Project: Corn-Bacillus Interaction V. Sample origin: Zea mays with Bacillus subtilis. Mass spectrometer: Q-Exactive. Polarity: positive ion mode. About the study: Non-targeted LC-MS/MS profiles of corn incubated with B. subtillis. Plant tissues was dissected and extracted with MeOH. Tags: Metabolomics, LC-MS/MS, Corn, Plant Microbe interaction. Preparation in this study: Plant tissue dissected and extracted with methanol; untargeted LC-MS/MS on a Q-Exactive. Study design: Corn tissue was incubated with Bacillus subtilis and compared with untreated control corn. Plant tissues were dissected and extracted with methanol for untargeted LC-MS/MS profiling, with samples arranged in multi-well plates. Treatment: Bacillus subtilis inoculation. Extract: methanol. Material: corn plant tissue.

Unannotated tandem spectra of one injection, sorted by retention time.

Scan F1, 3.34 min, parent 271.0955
masses: [81.071, 84.961, 95.086, 109.102, 121.029, 131.050, 149.060, 173.134, 177.055, 178.060, 192.913, 210.925, 220.907, 248.902, 253.089, 255.105, 266.915, 271.099]
heights: [74, 95, 68, 38, 234, 67, 211, 33, 999, 121, 110, 77, 31, 42, 35, 33, 39, 115]

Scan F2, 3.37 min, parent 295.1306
masses: [84.961, 107.050, 133.065, 176.939, 199.075, 204.933, 211.075, 212.079, 214.917, 222.944, 232.928, 237.091, 249.091, 250.938, 253.090, 259.112, 277.121, 278.130]
heights: [143, 140, 245, 129, 108, 203, 768, 120, 160, 106, 999, 448, 175, 656, 230, 135, 796, 201]

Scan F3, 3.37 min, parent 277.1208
masses: [80.949, 81.071, 95.086, 107.086, 109.102, 135.118, 149.024, 173.098, 213.926, 225.093, 231.122, 231.140, 235.132, 249.095, 249.131, 259.112, 260.118, 262.102]
heights: [348, 154, 295, 165, 172, 138, 158, 137, 336, 153, 222, 215, 212, 999, 323, 659, 134, 449]

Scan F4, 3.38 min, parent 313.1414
masses: [81.071, 86.097, 95.086, 107.049, 121.102, 133.065, 147.044, 199.078, 211.075, 232.931, 237.091, 248.899, 253.086, 259.115, 266.916, 268.104, 277.126, 295.136]
heights: [146, 145, 136, 476, 137, 672, 999, 152, 725, 134, 382, 252, 234, 144, 255, 261, 319, 224]

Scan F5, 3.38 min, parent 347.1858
masses: [81.071, 93.071, 95.086, 105.071, 109.102, 119.086, 145.103, 159.082, 201.091, 202.096, 227.110, 283.174, 313.184, 329.139, 329.180, 330.183, 331.193, 347.189]
heights: [171, 131, 155, 130, 87, 112, 144, 218, 999, 88, 165, 169, 145, 86, 743, 151, 261, 686]

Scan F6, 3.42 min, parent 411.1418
masses: [81.071, 83.086, 86.097, 93.070, 107.086, 109.102, 115.076, 121.102, 139.076, 145.102, 147.119, 159.119, 319.198, 331.191, 337.209, 349.208, 371.187, 411.140]
heights: [83, 67, 115, 101, 93, 73, 64, 68, 66, 61, 61, 57, 63, 58, 102, 60, 71, 999]

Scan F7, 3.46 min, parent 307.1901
masses: [81.071, 95.049, 95.086, 107.087, 109.102, 119.087, 121.102, 131.086, 133.102, 145.103, 159.119, 161.098, 245.157, 273.151, 289.184, 291.163, 291.198, 307.193]
heights: [196, 106, 242, 201, 240, 221, 110, 103, 144, 187, 191, 107, 120, 133, 242, 195, 174, 999]

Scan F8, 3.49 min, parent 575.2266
masses: [81.070, 85.102, 89.060, 95.081, 95.087, 103.040, 109.102, 137.061, 140.070, 234.068, 319.136, 336.133, 337.143, 387.430, 575.226]
heights: [22, 8, 15, 8, 41, 17, 12, 9, 16, 15, 13, 191, 45, 8, 999]

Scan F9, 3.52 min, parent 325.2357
masses: [81.071, 95.087, 107.050, 107.087, 109.103, 119.086, 121.103, 133.103, 135.119, 147.118, 159.119, 161.098, 273.188, 289.183, 291.198, 307.196, 309.209, 325.234]
heights: [104, 121, 107, 108, 97, 59, 131, 101, 56, 61, 55, 95, 99, 56, 80, 100, 55, 999]

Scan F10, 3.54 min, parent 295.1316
masses: [84.960, 93.071, 103.055, 131.049, 132.057, 176.941, 199.079, 204.934, 211.075, 212.079, 214.918, 232.928, 237.091, 250.938, 253.090, 253.126, 254.126, 295.136]
heights: [120, 103, 121, 719, 477, 150, 217, 220, 678, 124, 119, 999, 455, 729, 255, 572, 156, 133]

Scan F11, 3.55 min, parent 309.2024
masses: [81.071, 93.071, 95.087, 107.050, 107.087, 109.102, 119.087, 121.066, 121.102, 133.102, 145.102, 147.046, 159.119, 161.098, 175.113, 273.150, 291.197, 309.203]
heights: [73, 43, 55, 64, 63, 39, 54, 23, 47, 56, 23, 56, 25, 21, 24, 22, 25, 999]

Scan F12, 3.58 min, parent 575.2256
masses: [81.071, 83.086, 89.060, 95.087, 99.081, 103.040, 107.087, 109.102, 117.092, 121.102, 123.118, 133.087, 133.102, 140.069, 336.133, 337.139, 558.403, 575.226]
heights: [81, 23, 19, 91, 21, 23, 27, 33, 27, 20, 21, 58, 24, 25, 145, 29, 19, 999]

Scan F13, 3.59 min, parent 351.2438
masses: [90.978, 95.086, 101.060, 102.063, 230.140, 277.090, 309.117, 321.075, 335.097]
heights: [47, 34, 999, 78, 93, 39, 35, 73, 36]

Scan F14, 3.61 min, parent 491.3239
masses: [93.071, 95.086, 107.087, 109.102, 121.102, 123.082, 123.118, 133.102, 135.118, 137.061, 140.069, 145.103, 159.118, 173.097, 175.113, 220.938, 447.355, 491.320]
heights: [37, 35, 76, 34, 54, 29, 23, 34, 27, 36, 25, 26, 34, 24, 24, 27, 25, 999]

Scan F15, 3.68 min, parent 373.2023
masses: [81.070, 95.086, 107.050, 107.086, 109.102, 119.086, 121.102, 133.066, 145.103, 161.098, 175.114, 179.073, 187.114, 211.078, 213.093, 281.158, 355.196, 357.212]
heights: [410, 365, 781, 553, 630, 314, 306, 732, 659, 318, 315, 301, 612, 544, 302, 999, 593, 648]

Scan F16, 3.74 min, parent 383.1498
masses: [81.071, 105.071, 115.077, 121.103, 137.061, 161.062, 199.075, 231.081, 259.079, 260.081, 263.106, 291.072, 291.101, 292.105, 323.127, 324.135, 351.092, 383.149]
heights: [138, 117, 141, 75, 760, 438, 208, 211, 189, 241, 214, 77, 999, 341, 305, 115, 126, 72]

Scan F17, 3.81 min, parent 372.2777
masses: [81.071, 119.086, 123.082, 123.118, 150.077, 151.083, 161.098, 355.194, 355.233, 372.276]
heights: [20, 21, 24, 48, 999, 61, 24, 21, 21, 154]

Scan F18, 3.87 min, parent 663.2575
masses: [89.060, 106.973, 133.086, 136.062, 140.068, 161.135, 193.176, 214.258, 307.095, 313.043, 336.133, 351.123, 379.152, 380.161, 498.288, 663.257]
heights: [38, 23, 56, 188, 143, 23, 21, 24, 32, 24, 142, 24, 470, 89, 24, 999]

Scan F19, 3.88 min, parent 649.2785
masses: [89.060, 120.107, 133.087, 140.070, 140.961, 323.206, 403.435, 649.275]
heights: [70, 51, 90, 216, 51, 60, 60, 999]

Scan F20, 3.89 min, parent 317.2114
masses: [81.071, 93.071, 95.087, 107.087, 121.103, 123.117, 133.103, 145.103, 147.118, 149.098, 159.119, 197.136, 211.151, 253.199, 271.174, 271.210, 299.204, 301.184]
heights: [574, 310, 572, 420, 518, 999, 380, 446, 335, 583, 363, 431, 496, 446, 403, 893, 378, 343]

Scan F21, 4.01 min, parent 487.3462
masses: [95.087, 107.087, 109.103, 121.103, 133.103, 135.119, 145.103, 147.119, 159.120, 161.135, 173.135, 187.151, 283.206, 301.222, 405.323, 423.326, 441.336, 442.339]
heights: [329, 357, 251, 235, 215, 222, 222, 306, 209, 204, 308, 198, 260, 218, 202, 235, 999, 351]

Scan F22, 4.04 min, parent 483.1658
masses: [95.087, 103.055, 105.071, 109.102, 119.087, 121.102, 131.049, 132.054, 133.066, 149.097, 159.119, 161.060, 163.075, 164.081, 179.072, 185.060, 291.105, 447.355]
heights: [73, 101, 107, 82, 70, 103, 999, 100, 112, 40, 79, 295, 364, 43, 74, 81, 82, 71]

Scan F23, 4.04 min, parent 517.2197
masses: [81.070, 105.071, 107.086, 109.102, 115.076, 119.087, 121.102, 133.102, 135.118, 147.118, 159.118, 187.114, 201.130, 241.162, 320.138, 445.277, 446.289, 447.298]
heights: [84, 97, 192, 218, 205, 97, 170, 92, 93, 89, 107, 81, 83, 88, 513, 999, 301, 196]

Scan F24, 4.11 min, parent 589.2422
masses: [89.060, 107.050, 133.087, 140.070, 167.073, 185.060, 189.054, 223.078, 234.065, 247.077, 248.084, 249.094, 277.087, 319.129, 336.094, 336.133, 337.136, 589.241]
heights: [11, 6, 10, 5, 14, 10, 8, 12, 22, 10, 12, 10, 14, 20, 10, 184, 48, 999]

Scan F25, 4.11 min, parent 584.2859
masses: [107.049, 117.092, 133.066, 137.061, 161.060, 235.079, 265.090, 267.101, 293.122, 333.148, 371.133, 425.175, 439.189, 440.202, 443.185, 444.196, 457.201, 517.232]
heights: [827, 360, 263, 669, 635, 384, 291, 774, 323, 927, 361, 507, 999, 334, 820, 254, 705, 320]

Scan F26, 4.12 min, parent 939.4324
masses: [89.061, 103.055, 107.049, 131.049, 133.065, 133.088, 145.066, 149.060, 159.083, 187.114, 211.078, 277.126, 705.333, 727.359, 745.366, 746.365, 763.375, 849.394]
heights: [382, 211, 999, 445, 701, 276, 138, 909, 251, 275, 136, 298, 227, 254, 372, 218, 259, 140]

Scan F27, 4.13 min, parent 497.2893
masses: [81.071, 97.065, 107.086, 109.102, 115.077, 121.103, 123.118, 133.103, 140.070, 145.103, 173.098, 173.135, 175.114, 301.220, 411.221, 439.194, 447.351, 497.285]
heights: [35, 38, 39, 63, 109, 86, 61, 103, 39, 68, 33, 91, 35, 104, 117, 38, 42, 999]

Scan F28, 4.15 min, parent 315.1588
masses: [81.071, 93.070, 95.087, 109.102, 121.102, 123.118, 133.103, 187.075, 188.082, 203.073, 227.146, 232.931, 250.943, 269.157, 271.173, 271.207, 299.203, 315.163]
heights: [85, 78, 164, 160, 83, 79, 83, 999, 163, 210, 76, 89, 135, 164, 327, 138, 163, 619]

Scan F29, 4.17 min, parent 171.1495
masses: [83.087, 88.954, 89.072, 90.075, 99.005, 106.965, 107.952, 122.021, 124.975, 125.963, 130.968, 132.006, 148.979, 149.943, 150.017, 171.152]
heights: [162, 330, 759, 20, 82, 71, 51, 560, 24, 60, 118, 176, 267, 50, 999, 937]

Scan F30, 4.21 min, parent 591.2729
masses: [89.061, 107.050, 123.045, 131.051, 133.066, 211.079, 223.076, 239.070, 240.078, 249.094, 251.111, 275.109, 277.125, 293.122, 295.136, 447.353, 533.240, 573.275]
heights: [132, 342, 117, 252, 168, 273, 548, 999, 114, 123, 255, 116, 245, 310, 329, 143, 247, 336]

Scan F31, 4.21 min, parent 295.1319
masses: [105.033, 195.138, 204.933, 211.075, 212.079, 232.928, 250.939]
heights: [36, 35, 39, 999, 187, 159, 111]

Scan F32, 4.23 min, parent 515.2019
masses: [81.071, 95.087, 115.076, 119.086, 121.102, 123.082, 140.070, 149.097, 247.073, 248.081, 275.109, 276.115, 320.138, 321.141, 485.194, 486.197, 497.193, 515.204]
heights: [26, 26, 23, 14, 14, 14, 24, 13, 96, 24, 28, 14, 443, 146, 115, 58, 43, 999]

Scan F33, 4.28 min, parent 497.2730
masses: [81.071, 93.071, 95.086, 101.061, 107.086, 109.102, 115.076, 119.086, 121.103, 131.086, 133.103, 135.082, 147.118, 159.119, 161.098, 173.134, 447.354, 497.272]
heights: [78, 37, 103, 77, 41, 73, 75, 39, 83, 34, 87, 33, 40, 76, 33, 35, 39, 999]

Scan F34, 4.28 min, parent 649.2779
masses: [140.069, 234.066, 247.077, 248.081, 277.083, 319.132, 336.095, 336.133, 337.137, 631.265, 632.282, 649.277]
heights: [7, 20, 15, 7, 18, 26, 8, 179, 42, 22, 5, 999]

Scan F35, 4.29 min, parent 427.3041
masses: [81.071, 93.070, 95.087, 107.087, 109.102, 119.087, 121.102, 123.118, 133.066, 133.103, 135.082, 135.119, 145.103, 147.119, 159.118, 187.114, 232.930, 427.302]
heights: [93, 37, 134, 92, 99, 109, 97, 123, 188, 87, 42, 89, 85, 42, 46, 43, 36, 999]

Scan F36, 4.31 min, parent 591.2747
masses: [107.049, 133.065, 195.080, 211.075, 223.076, 224.081, 225.091, 237.091, 239.070, 241.086, 249.090, 250.097, 265.086, 267.102, 277.123, 279.142, 293.117, 503.223]
heights: [691, 506, 346, 351, 999, 343, 552, 370, 936, 926, 795, 307, 374, 331, 550, 481, 381, 525]

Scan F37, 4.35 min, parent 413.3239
masses: [81.071, 86.097, 93.070, 95.086, 105.071, 107.087, 109.102, 119.087, 121.103, 123.118, 133.103, 135.118, 145.102, 147.118, 149.098, 161.098, 173.134, 413.325]
heights: [141, 63, 64, 169, 66, 144, 148, 121, 200, 58, 71, 118, 68, 71, 66, 56, 58, 999]

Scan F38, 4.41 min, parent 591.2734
masses: [107.049, 131.051, 133.065, 135.044, 223.076, 225.094, 235.112, 237.091, 239.074, 241.086, 249.091, 250.095, 251.107, 267.102, 277.122, 279.137, 293.117, 295.132]
heights: [292, 213, 226, 266, 820, 315, 229, 285, 496, 636, 999, 291, 220, 261, 449, 416, 503, 545]

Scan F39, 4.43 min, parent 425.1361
masses: [81.071, 90.977, 95.087, 107.087, 109.102, 119.086, 121.102, 123.118, 133.103, 135.082, 145.103, 157.124, 159.118, 161.134, 173.134, 220.938, 232.931, 425.136]
heights: [37, 26, 43, 31, 35, 13, 31, 16, 16, 13, 11, 14, 12, 23, 12, 13, 15, 999]

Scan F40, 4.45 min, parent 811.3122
masses: [163.956, 184.076, 331.138, 409.162, 410.170, 425.136, 425.331, 426.147, 524.587, 707.136]
heights: [52, 190, 67, 999, 187, 968, 100, 241, 50, 56]

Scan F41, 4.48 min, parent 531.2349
masses: [189.052, 247.073, 248.077, 261.088, 275.103, 320.138, 321.141, 322.145, 463.302, 531.235]
heights: [5, 35, 7, 5, 10, 181, 50, 5, 5, 999]

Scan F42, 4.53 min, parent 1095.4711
masses: [320.138, 321.142, 559.230, 560.234, 561.236]
heights: [107, 21, 999, 361, 45]

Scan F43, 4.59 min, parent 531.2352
masses: [95.086, 121.103, 161.062, 189.055, 247.073, 248.081, 261.041, 275.108, 320.102, 320.138, 321.142, 349.148, 371.134, 397.144, 441.170, 455.193, 473.195, 531.235]
heights: [7, 7, 19, 7, 33, 8, 8, 7, 9, 172, 50, 6, 10, 13, 32, 7, 16, 999]

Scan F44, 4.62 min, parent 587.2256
masses: [87.045, 89.061, 103.039, 107.050, 167.072, 185.059, 234.069, 239.074, 247.077, 249.094, 290.094, 291.098, 292.107, 334.117, 335.122, 570.274, 571.271, 587.225]
heights: [17, 21, 32, 9, 15, 10, 8, 28, 9, 20, 17, 50, 9, 127, 35, 19, 8, 999]

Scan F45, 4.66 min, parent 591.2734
masses: [107.049, 133.067, 223.075, 225.091, 237.095, 239.070, 241.086, 249.091, 265.090, 277.122, 279.137, 293.117, 295.132, 447.355, 503.221, 555.264, 573.278, 591.269]
heights: [778, 558, 903, 418, 436, 999, 599, 722, 366, 619, 482, 529, 423, 360, 449, 355, 360, 485]

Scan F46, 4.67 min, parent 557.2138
masses: [89.060, 97.066, 101.061, 115.077, 117.092, 133.088, 133.102, 137.061, 140.069, 177.115, 221.141, 289.083, 290.091, 317.120, 318.121, 319.131, 320.143, 557.214]
heights: [94, 37, 18, 137, 54, 78, 18, 18, 18, 35, 17, 145, 38, 55, 197, 20, 53, 999]

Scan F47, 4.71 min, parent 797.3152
masses: [107.086, 122.850, 147.061, 151.058, 175.036, 176.041, 205.050, 252.083, 320.144, 441.159, 442.160, 797.314]
heights: [40, 33, 36, 33, 279, 39, 36, 39, 146, 198, 45, 999]

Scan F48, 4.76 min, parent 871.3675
masses: [129.031, 184.076, 318.125, 320.143, 421.171, 440.167, 453.166, 454.174, 483.178, 484.190, 543.225, 544.225, 557.239, 574.245, 632.276, 633.279, 634.283, 871.367]
heights: [81, 25, 21, 24, 36, 30, 71, 40, 50, 21, 9, 17, 27, 29, 124, 106, 42, 999]

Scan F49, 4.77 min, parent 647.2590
masses: [89.060, 109.102, 247.073, 278.095, 290.091, 291.099, 292.105, 306.126, 320.138, 321.146, 334.117, 335.123, 363.157, 364.159, 629.253, 630.256, 647.261]
heights: [7, 8, 17, 10, 18, 50, 8, 11, 37, 5, 105, 35, 58, 17, 17, 8, 999]

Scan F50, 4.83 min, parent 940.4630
masses: [107.049, 119.087, 123.045, 131.050, 133.065, 149.062, 187.114, 223.078, 261.130, 293.120, 295.138, 437.193, 438.198, 557.271, 703.348, 729.374, 747.382, 851.409]
heights: [131, 77, 56, 30, 119, 134, 71, 30, 33, 35, 94, 999, 304, 40, 34, 34, 68, 59]

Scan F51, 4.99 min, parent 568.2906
masses: [107.049, 133.065, 137.060, 161.060, 223.075, 235.075, 265.085, 267.101, 279.137, 317.153, 335.164, 409.179, 427.190, 428.194, 441.206, 442.209, 459.216, 501.227]
heights: [155, 202, 240, 244, 183, 123, 141, 266, 141, 322, 105, 270, 358, 131, 999, 382, 154, 234]

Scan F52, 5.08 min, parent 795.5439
masses: [89.061, 184.076, 317.159, 795.544]
heights: [8, 6, 7, 999]

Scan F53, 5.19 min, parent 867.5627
masses: [87.045, 89.060, 107.050, 117.091, 121.102, 133.087, 147.046, 166.092, 177.112, 188.106, 199.128, 210.120, 221.141, 283.179, 795.544, 796.545, 797.564, 867.565]
heights: [47, 206, 28, 18, 21, 162, 27, 37, 76, 35, 28, 35, 34, 33, 378, 203, 28, 999]

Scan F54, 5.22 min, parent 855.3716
masses: [129.031, 283.018, 318.121, 320.138, 346.154, 405.167, 424.163, 437.172, 438.179, 467.183, 468.186, 543.214, 544.217, 557.241, 616.279, 617.284, 618.289, 855.371]
heights: [113, 35, 27, 28, 21, 45, 20, 43, 36, 76, 18, 34, 19, 27, 168, 114, 31, 999]

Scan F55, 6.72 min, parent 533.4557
masses: [253.180, 533.454]
heights: [5, 999]
